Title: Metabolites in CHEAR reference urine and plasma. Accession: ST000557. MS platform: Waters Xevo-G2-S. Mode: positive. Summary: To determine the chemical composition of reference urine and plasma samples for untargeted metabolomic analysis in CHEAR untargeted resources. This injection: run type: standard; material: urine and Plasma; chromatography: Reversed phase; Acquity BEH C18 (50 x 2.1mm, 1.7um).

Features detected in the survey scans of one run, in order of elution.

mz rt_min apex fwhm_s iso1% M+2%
284.890 7.70 5.2e2 9 - -
706.501 7.70 4.7e2 12 - -
142.984 7.70 4.4e2 14 - -
372.250 7.70 4.4e2 7 - -
170.098 7.70 3.5e2 19 - -
186.957 7.70 3.4e2 8 - -
140.982 7.70 3.1e2 17 - -
428.344 7.70 2.8e2 13 - -
722.495 7.70 2.7e2 6 - -
230.143 7.70 2.6e2 11 - -
356.843 7.70 2.5e2 14 - -
565.369 7.70 2.0e2 9 - -
520.347 7.71 4.9e2 8 - -
570.478 7.71 3.5e2 7 - -
360.193 7.71 2.5e2 7 - -
472.320 7.71 2.0e2 10 - -
401.397 7.73 4.9e2 19 - -
165.989 7.73 4.7e2 26 - -
124.089 7.73 4.4e2 20 - -
358.184 7.73 4.2e2 20 - -
256.916 7.73 3.4e2 10 - -
556.248 7.73 3.2e2 10 - -
577.357 7.73 2.7e2 8 - -
683.459 7.73 2.4e2 11 - -
145.989 7.73 2.1e2 6 - -
507.336 7.73 1.5e2 10 - -
178.117 7.75 4.5e2 9 - -
448.351 7.75 4.4e2 5 - -
511.435 7.75 3.9e2 12 - -
379.355 7.75 3.8e2 9 - -
349.243 7.75 2.9e2 6 - -
143.961 7.75 2.5e2 13 - -
176.946 7.77 4.5e2 9 - -
582.592 7.77 3.4e2 9 - -
591.406 7.77 3.0e2 7 - -
378.820 7.77 3.0e2 10 - -
502.339 7.77 2.7e2 17 - -
150.128 7.77 2.5e2 13 - -
496.383 7.77 2.4e2 7 - -
230.892 7.79 4.7e2 9 - -
510.419 7.79 4.3e2 6 - -
356.329 7.79 4.1e2 17 - -
133.033 7.79 4.0e2 13 - -
546.372 7.79 3.8e2 11 - -
360.175 7.79 3.6e2 12 - -
266.929 7.79 3.2e2 9 - -
290.027 7.79 2.9e2 12 - -
428.325 7.79 2.9e2 10 - -
501.339 7.79 2.8e2 6 - -
162.912 7.79 2.5e2 6 - -
201.974 7.79 2.2e2 8 - -
344.219 7.79 2.2e2 13 - -
722.508 7.80 5.3e2 18 - -
112.518 7.80 4.7e2 18 - -
634.480 7.80 4.1e2 11 - -
378.311 7.80 3.8e2 6 - -
158.964 7.80 3.5e2 9 - -
444.327 7.80 3.4e2 6 - -
356.319 7.80 2.8e2 10 - -
186.988 7.82 4.8e2 6 - -
548.361 7.82 4.6e2 10 - -
178.125 7.82 4.4e2 6 - -
520.374 7.82 4.2e2 9 - -
640.409 7.82 3.6e2 8 - -
432.286 7.82 3.6e2 14 - -
452.352 7.82 3.4e2 11 - -
339.340 7.82 2.2e2 6 - -
582.581 7.84 3.9e2 10 - -
442.346 7.84 3.0e2 10 - -
349.252 7.84 2.3e2 13 - -
520.353 7.85 4.4e2 7 - -
349.260 7.85 3.8e2 13 - -
548.351 7.85 3.5e2 8 - -
360.183 7.85 3.4e2 21 - -
304.300 7.85 3.1e2 11 - -
706.543 7.85 2.9e2 7 - -
145.986 7.85 2.8e2 6 - -
569.362 7.85 2.6e2 10 - -
708.513 7.87 4.8e2 15 - -
388.230 7.87 4.4e2 23 - -
460.307 7.87 4.2e2 18 - -
282.281 7.87 4.1e2 8 - -
591.401 7.87 4.0e2 10 - -
662.447 7.87 3.1e2 16 - -
486.348 7.87 2.2e2 7 - -
376.307 7.89 5.3e2 8 - -
184.114 7.89 5.1e2 7 - -
253.067 7.89 3.8e2 9 - -
372.262 7.89 3.7e2 10 - -
486.358 7.89 3.5e2 7 - -
388.248 7.89 3.3e2 10 - -
540.435 7.89 2.8e2 7 - -
285.922 7.89 2.7e2 9 - -
142.980 7.89 2.7e2 6 - -
584.463 7.89 2.7e2 5 - -
598.490 7.89 2.4e2 6 - -
621.436 7.89 2.0e2 6 - -
537.530 7.90 4.2e2 9 - -
556.257 7.90 4.1e2 19 - -
230.885 7.90 2.6e2 8 - -
393.206 7.90 2.5e2 13 - -
486.378 7.92 5.1e2 10 - -
226.954 7.92 5.0e2 11 - -
112.522 7.92 4.7e2 8 - -
635.424 7.92 4.2e2 7 - -
349.180 7.92 3.6e2 12 - -
339.272 7.92 3.5e2 6 - -
663.498 7.92 3.4e2 7 - -
393.211 7.92 2.7e2 9 - -
554.428 7.92 2.6e2 7 - -
494.401 7.94 4.6e2 10 - -
683.443 7.94 4.5e2 7 - -
285.905 7.94 4.4e2 9 - -
286.892 7.94 4.3e2 8 - -
406.327 7.94 3.5e2 8 - -
162.903 7.94 3.5e2 8 - -
436.352 7.94 3.2e2 5 - -
635.405 7.94 2.6e2 8 - -
122.554 7.94 2.4e2 10 - -
388.210 7.96 5.2e2 7 - -
226.951 7.96 5.0e2 6 - -
242.286 7.96 4.9e2 15 - -
378.366 7.96 4.9e2 6 - -
235.133 7.96 4.3e2 9 - -
618.482 7.96 3.7e2 13 - -
706.477 7.96 3.6e2 11 - -
364.345 7.96 3.2e2 6 - -
378.348 7.96 3.0e2 8 - -
664.497 7.96 2.4e2 8 - -
620.430 7.96 2.3e2 8 - -
554.459 7.96 2.3e2 11 - -
361.257 7.96 2.1e2 8 - -
406.358 7.96 1.9e2 7 - -
124.089 7.97 4.9e2 9 - -
416.275 7.97 4.3e2 7 - -
634.492 7.97 4.3e2 9 - -
140.999 7.97 4.3e2 7 - -
663.459 7.97 3.7e2 12 - -
142.989 7.97 3.6e2 11 - -
584.475 7.97 3.5e2 9 - -
664.477 7.97 2.9e2 7 - -
305.159 7.99 4.7e2 7 - -
445.362 7.99 4.6e2 6 - -
123.079 7.99 4.5e2 15 - -
91.052 7.99 4.5e2 3 - -
427.298 7.99 4.1e2 11 - -
474.403 7.99 3.7e2 4 - -
399.230 7.99 3.7e2 8 - -
392.392 8.01 4.8e2 5 - -
496.416 8.01 3.7e2 6 - -
351.269 8.01 3.7e2 8 - -
369.307 8.01 3.3e2 5 - -
557.288 8.10 3.0e2 9 - -
557.269 8.13 3.7e2 6 - -
556.310 8.15 2.9e2 7 24 -
557.240 8.20 7.9e1 19 - -
558.279 8.25 1.2e2 12 - -
578.277 8.25 5.6e1 12 - -
1112.505 8.25 4.1e1 11 - -
557.254 8.28 1.1e2 6 - -
558.306 8.30 2.0e1 8 - -
1111.533 8.32 1.1e2 11 - -
556.307 8.35 4.3e2 7 - -
1111.590 8.35 1.1e2 11 - -
297.620 8.39 7.9e1 9 - -
557.265 8.41 2.2e2 13 - -
594.219 8.44 5.8e1 7 - -
556.303 8.47 3.0e2 8 - -
297.603 8.51 8.4e1 9 - -
1111.577 8.54 3.6e1 7 - -
558.290 8.57 1.2e2 6 - -
578.247 8.57 1.1e2 5 - -
335.126 8.57 4.2e1 10 - -
557.241 8.61 6.3e1 8 - -
297.609 8.62 7.9e1 10 - -
558.282 8.64 6.6e1 10 - -
793.635 8.77 2.1e1 6 - -
578.260 8.83 1.7e2 6 - -
1112.573 8.85 4.5e1 8 - -
556.321 8.87 9.9e1 5 - -
558.281 8.90 6.3e1 4 - -
594.226 8.92 1.1e2 6 - -
556.285 8.95 5.0e2 11 - -
558.262 8.95 6.2e1 5 - -
557.298 9.01 1.5e2 14 - -
556.243 9.04 2.0e2 12 - -
556.324 9.06 1.2e2 5 - -
1111.548 9.06 7.9e1 6 - -
556.235 9.09 1.6e2 7 - -
578.258 9.09 1.4e2 6 - -
557.314 9.18 9.4e1 12 - -
1112.558 9.19 8.9e1 12 - -
557.271 9.23 3.0e2 11 - -
556.327 9.26 1.2e2 4 - -
1111.534 9.32 1.1e2 7 - -
556.298 9.33 2.9e2 14 - -
557.257 9.33 1.8e2 14 - -
578.261 9.37 1.4e2 7 - -
557.285 9.43 2.9e2 24 - -
558.294 9.48 4.6e1 9 - -
556.312 9.50 3.0e2 9 - -
578.251 9.52 1.5e2 8 - -
297.612 9.55 7.0e1 9 - -
558.314 9.57 2.7e1 11 - -
557.324 9.59 7.3e1 12 - -
558.278 9.60 1.1e2 6 - -
1112.551 9.63 2.1e1 8 - -
578.267 9.64 1.1e2 5 - -
556.318 9.71 1.7e2 7 - -
1111.538 9.76 9.5e1 8 - -
1111.563 9.78 7.3e1 17 - -
556.306 9.83 4.3e2 6 - -
